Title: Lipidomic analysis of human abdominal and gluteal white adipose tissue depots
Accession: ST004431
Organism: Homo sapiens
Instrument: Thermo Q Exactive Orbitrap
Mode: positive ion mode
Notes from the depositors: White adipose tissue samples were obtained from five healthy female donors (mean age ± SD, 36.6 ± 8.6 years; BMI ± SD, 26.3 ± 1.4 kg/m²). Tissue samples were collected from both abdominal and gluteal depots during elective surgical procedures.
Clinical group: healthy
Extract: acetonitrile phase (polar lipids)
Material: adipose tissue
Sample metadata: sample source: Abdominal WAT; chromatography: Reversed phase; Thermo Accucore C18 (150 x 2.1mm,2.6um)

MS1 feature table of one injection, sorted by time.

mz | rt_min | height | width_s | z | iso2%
475.4159 | 27.04 | 6.7e4 | 186 | - | -
448.2814 | 27.04 | 5.1e4 | 66 | - | -
820.7404 | 27.04 | 4.9e4 | 74 | - | -
274.8820 | 27.08 | 9.2e4 | 452 | - | -
550.2191 | 27.08 | 9.0e4 | 396 | - | -
269.2482 | 27.13 | 1.1e5 | 1261 | - | -
687.2036 | 27.13 | 7.5e4 | 512 | - | -
454.8668 | 27.13 | 6.2e4 | 42 | - | -
460.7841 | 27.13 | 5.0e4 | 24 | - | -
283.8403 | 27.13 | 4.3e4 | 13 | - | -
553.7942 | 27.13 | 4.0e4 | 21 | - | -
402.3587 | 27.17 | 6.1e4 | 77 | - | -
293.8693 | 27.17 | 5.4e4 | 93 | - | -
601.5248 | 27.17 | 5.3e4 | 42 | - | -
407.2801 | 27.17 | 5.0e4 | 16 | - | -
422.3275 | 27.22 | 1.4e5 | 257 | - | -
279.1807 | 27.22 | 9.4e4 | 1191 | - | -
537.1678 | 27.22 | 7.7e4 | 399 | - | -
450.3589 | 27.22 | 7.0e4 | 215 | - | -
334.8377 | 27.22 | 6.7e4 | 146 | - | -
419.8154 | 27.22 | 5.8e4 | 72 | - | -
311.1274 | 27.26 | 6.8e4 | 322 | - | -
261.2431 | 27.26 | 5.1e4 | 35 | - | -
313.1629 | 27.26 | 4.2e4 | 35 | - | -
381.3418 | 27.26 | 4.1e4 | 16 | - | -
252.2043 | 27.30 | 5.5e4 | 19 | - | -
263.1649 | 27.35 | 6.1e4 | 279 | - | -
357.2044 | 27.35 | 4.8e4 | 21 | - | -
281.8435 | 27.39 | 4.9e4 | 32 | - | -
331.2251 | 27.39 | 4.6e4 | 16 | - | -
688.5228 | 27.44 | 7.5e4 | 572 | - | -
392.7964 | 27.44 | 6.6e4 | 119 | - | -
266.8503 | 27.44 | 6.1e4 | 98 | - | -
325.2006 | 27.44 | 5.7e4 | 37 | - | -
344.2996 | 27.44 | 4.1e4 | 21 | - | -
637.3068 | 27.48 | 1.9e5 | 796 | 1 | -
794.7248 | 27.48 | 6.0e4 | 101 | - | -
684.6147 | 27.48 | 5.4e4 | 61 | - | -
596.7596 | 27.48 | 4.9e4 | 40 | - | -
405.2645 | 27.48 | 4.6e4 | 61 | - | -
414.8512 | 27.48 | 4.5e4 | 13 | - | -
411.1732 | 27.53 | 1.5e5 | 719 | - | -
417.8187 | 27.53 | 6.4e4 | 80 | - | -
797.7440 | 27.53 | 6.3e4 | 58 | - | -
699.5979 | 27.53 | 6.2e4 | 199 | - | -
485.8065 | 27.53 | 6.1e4 | 56 | - | -
264.8532 | 27.53 | 6.1e4 | 98 | - | -
810.7185 | 27.53 | 5.8e4 | 27 | - | -
837.7377 | 27.53 | 5.8e4 | 32 | - | -
528.7721 | 27.53 | 5.7e4 | 66 | - | -
480.3699 | 27.53 | 5.4e4 | 90 | - | -
891.7867 | 27.53 | 5.3e4 | 13 | - | -
383.3166 | 27.53 | 5.2e4 | 88 | - | -
298.2027 | 27.53 | 5.0e4 | 13 | - | -
281.2119 | 27.53 | 4.9e4 | 29 | - | -
643.8362 | 27.53 | 4.7e4 | 16 | - | -
283.8405 | 27.53 | 4.7e4 | 32 | - | -
626.5376 | 27.57 | 5.8e4 | 35 | - | -
338.3426 | 27.57 | 4.6e4 | 27 | - | -
251.0475 | 27.61 | 5.9e5 | 929 | - | -
251.0008 | 27.61 | 2.6e5 | 746 | - | -
459.3034 | 27.61 | 8.2e4 | 746 | - | -
531.4095 | 27.61 | 6.0e4 | 189 | - | -
487.8037 | 27.61 | 5.9e4 | 29 | - | -
550.5119 | 27.61 | 5.9e4 | 80 | - | -
259.1911 | 27.66 | 1.3e5 | 746 | - | -
359.8596 | 27.66 | 9.0e4 | 364 | - | -
351.2530 | 27.66 | 4.8e4 | 16 | - | -
332.8407 | 27.70 | 6.3e4 | 149 | - | -
633.8077 | 27.75 | 5.8e4 | 226 | - | -
307.1906 | 27.75 | 5.6e4 | 56 | - | -
623.7787 | 27.75 | 5.3e4 | 27 | - | -
274.1890 | 27.75 | 4.8e4 | 61 | - | -
367.2466 | 27.75 | 4.6e4 | 21 | - | -
332.0063 | 27.75 | 4.3e4 | 37 | - | -
313.0979 | 27.79 | 1.1e5 | 369 | - | -
301.9011 | 27.79 | 9.3e4 | 1081 | - | -
601.4727 | 27.84 | 6.3e4 | 221 | - | -
495.8352 | 27.88 | 1.3e5 | 391 | - | -
341.0944 | 27.88 | 6.5e4 | 446 | - | -
391.3421 | 27.88 | 5.9e4 | 141 | - | -
304.2492 | 27.88 | 5.2e4 | 53 | - | -
558.5113 | 27.88 | 4.6e4 | 37 | - | -
419.2481 | 27.92 | 2.4e5 | 860 | - | -
460.3646 | 27.92 | 1.1e5 | 599 | - | -
432.3330 | 27.92 | 7.2e4 | 638 | - | -
272.2228 | 27.92 | 5.3e4 | 40 | - | -
277.1428 | 27.92 | 4.9e4 | 19 | - | -
687.4437 | 27.97 | 5.8e4 | 43 | - | -
357.2047 | 27.97 | 5.3e4 | 24 | - | -
390.8000 | 27.97 | 5.2e4 | 56 | - | -
853.7325 | 27.97 | 4.9e4 | 58 | - | -
331.2249 | 27.97 | 4.7e4 | 21 | - | -
460.2937 | 27.97 | 4.5e4 | 21 | - | -
400.8285 | 28.01 | 1.5e5 | 385 | - | -
592.5428 | 28.01 | 9.8e4 | 583 | - | -
288.2541 | 28.01 | 8.3e4 | 1221 | - | -
891.7862 | 28.01 | 5.1e4 | 42 | - | -
528.9138 | 28.01 | 4.5e4 | 27 | - | -
297.2066 | 28.01 | 4.4e4 | 27 | - | -
